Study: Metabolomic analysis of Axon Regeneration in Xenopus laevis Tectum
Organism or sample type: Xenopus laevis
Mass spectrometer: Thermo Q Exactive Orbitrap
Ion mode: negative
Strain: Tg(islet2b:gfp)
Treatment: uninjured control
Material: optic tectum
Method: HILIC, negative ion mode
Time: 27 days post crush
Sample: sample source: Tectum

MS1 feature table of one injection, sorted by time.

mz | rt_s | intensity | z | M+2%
163.8461 | 180 | 1.4e4 | - | -
204.9436 | 180 | 1.4e4 | - | -
203.8440 | 180 | 1.3e4 | - | -
130.9556 | 180 | 1.2e4 | - | -
126.8800 | 180 | 1.2e4 | - | -
325.1845 | 180 | 1.1e4 | - | -
265.1481 | 180 | 1.1e4 | - | -
307.9610 | 180 | 1.0e4 | - | -
332.9222 | 180 | 1.0e4 | - | -
384.9358 | 180 | 9.0e3 | - | -
305.9634 | 180 | 8.5e3 | - | -
223.8492 | 180 | 8.4e3 | - | -
188.9326 | 180 | 8.4e3 | - | -
124.9540 | 180 | 8.3e3 | - | -
243.7956 | 180 | 8.3e3 | - | -
339.2001 | 180 | 6.9e3 | - | -
169.8733 | 180 | 6.8e3 | - | -
115.0026 | 180 | 6.8e3 | - | -
88.0027 | 180 | 6.7e3 | - | -
146.9650 | 180 | 6.2e3 | - | -
210.8235 | 180 | 6.2e3 | - | -
297.8693 | 180 | 6.2e3 | - | -
429.1450 | 180 | 6.2e3 | - | -
203.0183 | 180 | 6.1e3 | - | -
206.7888 | 180 | 5.9e3 | - | -
277.8213 | 180 | 5.9e3 | - | -
194.9237 | 180 | 5.6e3 | - | -
150.9407 | 180 | 5.6e3 | - | -
247.7897 | 180 | 5.3e3 | - | -
409.1918 | 180 | 5.3e3 | - | -
267.9531 | 180 | 5.0e3 | - | -
199.7983 | 180 | 4.6e3 | - | -
181.8992 | 180 | 4.2e3 | - | -
233.9305 | 180 | 4.1e3 | - | -
171.8702 | 180 | 3.7e3 | - | -
145.9488 | 180 | 3.6e3 | - | -
192.0509 | 180 | 3.4e3 | - | -
90.0085 | 180 | 3.0e3 | - | -
425.2046 | 180 | 2.8e3 | - | -
237.7649 | 180 | 2.5e3 | - | -
241.7578 | 181 | 5.9e4 | - | -
259.8164 | 181 | 5.8e4 | - | -
137.0081 | 181 | 5.1e4 | - | -
123.9010 | 181 | 5.1e4 | - | -
300.0970 | 181 | 5.1e4 | 1 | 10
135.9700 | 181 | 5.0e4 | - | -
314.1125 | 181 | 4.6e4 | 1 | -
164.0040 | 181 | 4.3e4 | - | -
146.9377 | 181 | 4.2e4 | - | -
158.8459 | 181 | 4.2e4 | - | -
235.9260 | 181 | 4.1e4 | 1 | -
345.1836 | 181 | 4.1e4 | 1 | -
248.9605 | 181 | 4.0e4 | - | -
222.8296 | 181 | 3.9e4 | - | -
239.7602 | 181 | 3.9e4 | - | -
203.7986 | 181 | 3.7e4 | - | -
178.8148 | 181 | 3.6e4 | - | -
232.1090 | 181 | 3.4e4 | 1 | -
220.8140 | 181 | 3.2e4 | - | -
224.8266 | 181 | 3.1e4 | - | -
260.1406 | 181 | 3.1e4 | - | -
298.0966 | 181 | 3.0e4 | - | -
218.8169 | 181 | 2.9e4 | - | -
189.9310 | 181 | 2.9e4 | - | -
191.0000 | 181 | 2.9e4 | - | -
144.9909 | 181 | 2.9e4 | - | -
231.9315 | 181 | 2.7e4 | - | -
155.9696 | 181 | 2.5e4 | - | -
287.0783 | 181 | 2.5e4 | 1 | -
321.1029 | 181 | 2.4e4 | - | -
221.8521 | 181 | 2.3e4 | - | -
250.1117 | 181 | 2.2e4 | 1 | 42
270.0654 | 181 | 2.2e4 | - | -
236.0958 | 181 | 2.1e4 | - | -
157.8717 | 181 | 2.1e4 | - | -
275.8243 | 181 | 2.1e4 | - | -
219.8550 | 181 | 2.1e4 | - | -
277.1307 | 181 | 2.0e4 | - | -
125.8980 | 181 | 2.0e4 | - | -
418.0812 | 181 | 2.0e4 | - | -
284.0811 | 181 | 1.9e4 | - | -
191.8545 | 181 | 1.9e4 | - | -
594.3226 | 181 | 1.9e4 | 1 | -
273.8274 | 181 | 1.8e4 | - | -
153.9913 | 181 | 1.8e4 | - | -
114.0163 | 181 | 1.7e4 | - | -
157.8703 | 181 | 1.7e4 | - | -
245.7524 | 181 | 1.7e4 | - | -
225.8970 | 181 | 1.7e4 | - | -
215.8681 | 181 | 1.7e4 | - | -
265.8511 | 181 | 1.6e4 | - | -
105.9592 | 181 | 1.6e4 | - | -
222.0801 | 181 | 1.6e4 | - | -
118.0036 | 181 | 1.6e4 | - | -
138.0046 | 181 | 1.6e4 | - | -
125.8992 | 181 | 1.6e4 | - | -
249.9419 | 181 | 1.5e4 | - | -
249.0994 | 181 | 1.5e4 | - | -
254.0122 | 181 | 1.5e4 | - | -
110.9989 | 181 | 1.5e4 | - | -
